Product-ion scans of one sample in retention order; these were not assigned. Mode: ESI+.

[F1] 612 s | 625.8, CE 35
# ProductMz intensity
488.8 0.23
489.8 0.12
510.9 0.36
511.7 0.24
530.9 0.12
531.7 0.17
536.3 0.08
537.1 0.18
545.4 0.26
554.2 0.08
555.7 0.14
580.9 0.12
584.8 0.17
588.9 0.10
606.9 0.78
607.9 1.00
608.9 0.20
625.8 0.14

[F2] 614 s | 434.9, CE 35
# ProductMz intensity
266.2 0.05
272.4 0.05
320.1 0.09
321.1 0.06
322.5 0.05
340.3 0.26
341.0 0.60
360.8 0.10
363.2 0.05
364.1 0.05
378.1 0.04
390.8 0.20
393.8 0.08
404.6 0.10
416.0 0.42
416.9 1.00
418.0 0.16
435.0 0.13

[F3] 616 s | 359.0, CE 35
# ProductMz intensity
201.1 0.02
229.3 0.02
248.8 0.02
264.9 0.07
268.6 0.04
269.8 0.11
270.9 0.03
299.9 0.02
313.1 0.03
314.7 0.02
318.0 0.02
326.9 0.09
330.9 0.04
340.9 1.00
342.8 0.03
344.9 0.04
357.3 0.03
359.1 0.05

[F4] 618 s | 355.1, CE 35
# ProductMz intensity
241.1 0.01
244.5 0.01
261.0 0.01
267.0 1.00
284.9 0.10
335.0 0.02
336.5 0.04
337.2 0.09
338.0 0.03
339.1 0.04

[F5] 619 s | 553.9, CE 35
# ProductMz intensity
159.0 0.20
393.1 0.11
417.1 0.12
417.8 0.13
439.0 0.24
439.9 0.34
458.8 0.16
459.8 0.13
477.5 0.09
481.9 0.09
488.9 0.09
493.1 0.10
511.1 0.11
512.0 0.10
525.5 0.10
535.0 0.44
535.8 1.00
553.7 0.13

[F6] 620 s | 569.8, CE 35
# ProductMz intensity
427.0 0.11
432.3 0.15
432.9 0.28
454.8 0.12
455.8 0.13
474.8 0.28
476.0 0.08
481.9 0.08
509.7 0.10
523.2 0.29
524.0 0.14
526.1 0.18
534.1 0.11
541.4 0.12
551.0 0.47
551.8 1.00
552.5 0.27
569.9 0.16

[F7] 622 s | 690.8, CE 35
# ProductMz intensity
555.1 0.15
558.4 0.11
575.4 0.13
576.8 0.45
579.0 0.10
596.9 0.34
597.9 0.09
605.3 0.15
611.1 0.08
618.4 0.27
644.5 0.12
647.2 0.09
649.3 0.11
660.2 0.07
671.8 0.37
672.8 1.00
673.8 0.18
690.5 0.15

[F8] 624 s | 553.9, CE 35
# ProductMz intensity
159.0 0.16
357.5 0.09
383.3 0.08
393.2 0.11
417.1 0.12
417.8 0.12
435.5 0.14
439.1 0.32
440.0 0.10
458.0 0.11
459.0 0.19
460.1 0.09
462.3 0.10
468.5 0.08
472.3 0.12
535.0 0.59
535.8 1.00
537.0 0.11

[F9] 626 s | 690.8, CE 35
# ProductMz intensity
554.2 0.15
555.2 0.30
576.3 0.15
576.9 0.29
594.4 0.17
596.6 0.52
610.6 0.18
617.0 0.14
627.0 0.18
628.1 0.17
644.6 0.16
645.3 0.12
646.6 0.26
647.7 0.16
653.5 0.13
672.2 0.56
672.9 1.00
673.7 0.22

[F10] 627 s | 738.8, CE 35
# ProductMz intensity
580.8 0.21
584.4 0.16
585.3 0.19
603.0 0.31
624.1 0.36
625.0 0.30
642.0 0.16
644.2 0.26
645.1 0.29
657.7 0.19
693.1 0.16
695.0 0.18
697.4 0.19
705.0 0.33
709.4 0.15
719.9 0.55
720.7 1.00
721.8 0.53

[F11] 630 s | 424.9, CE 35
# ProductMz intensity
158.9 1.00
305.6 0.04
310.1 0.10
310.7 0.11
331.0 0.14
334.9 0.06
353.3 0.05
362.7 0.05
378.2 0.08
380.8 0.07
384.0 0.06
396.0 0.06
397.1 0.07
404.7 0.06
406.1 0.48
406.9 0.65
407.9 0.22
424.9 0.10

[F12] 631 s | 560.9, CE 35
# ProductMz intensity
333.5 0.04
424.9 0.16
445.9 0.08
447.0 0.15
463.1 0.08
465.9 0.11
466.9 0.31
474.9 0.04
481.2 0.04
485.0 0.09
508.8 0.05
514.0 0.05
515.1 0.05
531.6 0.07
542.2 0.46
543.0 1.00
543.6 0.12
560.8 0.06

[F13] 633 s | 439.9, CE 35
# ProductMz intensity
158.9 0.67
286.3 0.05
305.0 0.13
315.2 0.08
326.2 0.06
327.0 0.06
345.9 0.05
346.8 0.15
353.4 0.06
367.3 0.08
395.9 0.10
397.0 0.08
405.2 0.05
410.5 0.07
421.8 0.71
422.8 1.00
423.7 0.36
440.0 0.08

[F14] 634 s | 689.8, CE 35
# ProductMz intensity
486.9 0.09
501.5 0.19
554.9 0.14
561.6 0.10
576.1 0.48
577.1 0.33
592.3 0.12
596.9 0.53
612.2 0.14
628.2 0.10
631.0 0.22
644.1 0.10
647.1 0.08
648.5 0.11
649.6 0.09
671.9 0.45
672.8 1.00
673.9 0.18

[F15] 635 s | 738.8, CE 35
# ProductMz intensity
502.9 0.07
536.0 0.09
602.0 0.20
603.0 0.35
623.9 0.37
624.9 0.48
644.4 0.31
657.3 0.07
688.1 0.12
693.1 0.19
694.8 0.28
697.7 0.08
703.1 0.09
711.8 0.11
720.0 0.35
720.8 1.00
721.7 0.18
738.8 0.15

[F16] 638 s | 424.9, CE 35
# ProductMz intensity
159.0 1.00
288.9 0.05
310.0 0.05
311.0 0.06
330.0 0.04
330.9 0.25
332.0 0.05
362.3 0.04
381.1 0.05
383.1 0.07
383.8 0.05
396.3 0.04
397.5 0.05
406.4 0.27
407.0 0.46
408.0 0.07
409.1 0.05
424.8 0.07

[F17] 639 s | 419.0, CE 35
# ProductMz intensity
304.8 0.09
322.9 0.02
325.0 0.14
330.0 0.08
331.1 0.05
342.7 0.03
347.0 0.03
373.1 0.04
374.2 0.06
375.1 0.03
377.9 0.03
388.8 0.03
390.3 0.05
400.3 0.21
401.0 1.00
402.3 0.05
403.1 0.30
418.9 0.02

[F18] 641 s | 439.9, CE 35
# ProductMz intensity
159.0 0.60
305.0 0.10
325.9 0.11
326.9 0.12
347.0 0.18
359.5 0.05
369.4 0.04
376.1 0.06
396.2 0.12
397.0 0.11
399.2 0.11
399.9 0.06
412.3 0.06
421.2 0.06
422.1 0.84
423.0 1.00
423.8 0.26
439.6 0.08

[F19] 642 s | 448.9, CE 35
# ProductMz intensity
159.1 0.22
209.2 0.10
335.0 0.39
354.5 0.10
355.1 0.38
369.0 0.20
388.2 0.12
402.0 0.15
404.1 0.18
405.9 0.14
407.3 0.12
413.1 0.09
420.3 0.10
429.0 0.13
430.3 1.00
431.1 0.74
432.0 0.18
448.9 0.25

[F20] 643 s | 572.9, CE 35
# ProductMz intensity
402.5 0.05
436.0 0.05
437.0 0.26
441.1 0.05
458.9 0.17
472.4 0.07
479.0 0.14
487.5 0.05
496.4 0.13
509.9 0.05
527.8 0.05
528.4 0.06
529.1 0.05
531.5 0.05
553.9 0.30
554.9 1.00
555.7 0.17
572.8 0.08

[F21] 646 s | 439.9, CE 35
# ProductMz intensity
159.0 0.56
212.2 0.05
304.9 0.10
326.0 0.08
327.0 0.11
345.8 0.12
347.0 0.26
352.6 0.06
361.7 0.07
376.5 0.10
377.2 0.13
382.9 0.06
394.8 0.06
399.8 0.10
421.9 0.86
422.9 1.00
423.9 0.50
440.1 0.06

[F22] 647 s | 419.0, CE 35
# ProductMz intensity
283.0 0.03
286.1 0.02
304.8 0.10
319.2 0.04
324.9 0.20
329.1 0.03
329.9 0.05
342.7 0.03
360.6 0.03
373.6 0.04
374.7 0.07
375.8 0.05
391.1 0.05
399.8 0.03
401.0 1.00
401.9 0.05
403.0 0.23
419.0 0.04

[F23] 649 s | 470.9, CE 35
# ProductMz intensity
159.0 0.04
334.9 0.09
357.0 0.17
374.4 0.06
376.4 0.14
377.0 0.19
382.2 0.07
390.5 0.10
399.3 0.04
417.4 0.07
425.3 0.06
426.1 0.05
427.2 0.05
440.7 0.10
451.9 0.27
452.8 1.00
453.8 0.09
470.6 0.19

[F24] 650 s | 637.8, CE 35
# ProductMz intensity
451.2 0.08
500.8 0.13
501.9 0.31
522.8 0.24
523.8 0.26
540.8 0.15
542.9 0.18
544.0 0.30
548.3 0.08
561.8 0.09
565.4 0.13
592.5 0.13
601.2 0.21
602.9 0.08
609.1 0.13
618.8 0.67
619.9 1.00
620.5 0.16

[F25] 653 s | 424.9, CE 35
# ProductMz intensity
159.0 1.00
245.4 0.04
289.1 0.06
325.4 0.05
330.1 0.15
330.9 0.22
339.2 0.04
344.3 0.06
348.8 0.05
365.7 0.04
379.2 0.04
380.4 0.05
381.3 0.08
396.9 0.04
406.3 0.63
407.1 0.34
407.8 0.09
425.0 0.07

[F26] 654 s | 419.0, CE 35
# ProductMz intensity
305.0 0.13
324.9 0.28
328.1 0.02
329.0 0.04
330.1 0.04
339.3 0.03
343.0 0.04
347.1 0.02
355.3 0.03
374.2 0.02
375.0 0.03
386.7 0.03
389.2 0.03
399.1 0.03
400.4 0.22
401.1 1.00
402.0 0.10
403.1 0.21

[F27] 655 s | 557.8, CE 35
# ProductMz intensity
397.1 0.09
400.9 0.08
421.4 0.39
422.0 0.57
443.0 0.23
444.0 0.56
456.4 0.15
463.2 0.11
463.9 0.43
494.1 0.10
495.0 0.08
510.8 0.11
517.0 0.10
522.1 0.13
530.3 0.10
539.1 0.53
539.9 1.00
557.7 0.17

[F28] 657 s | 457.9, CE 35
# ProductMz intensity
159.0 0.21
322.1 0.10
343.4 0.09
344.0 0.25
363.0 0.17
363.9 0.27
396.0 0.13
411.3 0.09
412.1 0.08
412.9 0.11
414.0 0.11
415.0 0.07
426.0 0.07
438.7 0.16
439.9 1.00
440.7 0.11
442.8 0.09
458.1 0.10

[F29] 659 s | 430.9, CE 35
# ProductMz intensity
159.0 1.00
294.8 0.09
316.9 0.24
329.9 0.03
334.9 0.10
336.9 0.43
341.1 0.11
342.0 0.36
343.0 0.21
348.0 0.05
359.3 0.08
360.4 0.03
386.2 0.03
399.1 0.03
412.4 0.34
413.2 0.32
414.0 0.03
431.1 0.05

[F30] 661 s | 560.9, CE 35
# ProductMz intensity
158.9 0.14
381.2 0.08
423.8 0.06
424.8 0.25
431.1 0.09
446.0 0.20
447.0 0.22
458.0 0.06
464.9 0.10
466.7 0.82
474.4 0.06
483.9 0.07
497.0 0.15
501.3 0.13
516.9 0.26
542.0 0.44
543.0 1.00
544.0 0.13

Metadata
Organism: Homo sapiens
Instrument: Thermo LTQ XL
Preparation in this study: Sweat pooled, frozen, lyophilized; SDS-PAGE in 2 gels (175 ug peptides or 2 ug protein), slices excised, in-gel digested, reversed-phase nanoLC-MS/MS (Easy-Spray PepMap) on LTQ XL.
Sample: treatment: exercise on treadmill; material: sweat; fraction: gel slice 5; method: gel loaded with 175ug_Peptide
Dataset: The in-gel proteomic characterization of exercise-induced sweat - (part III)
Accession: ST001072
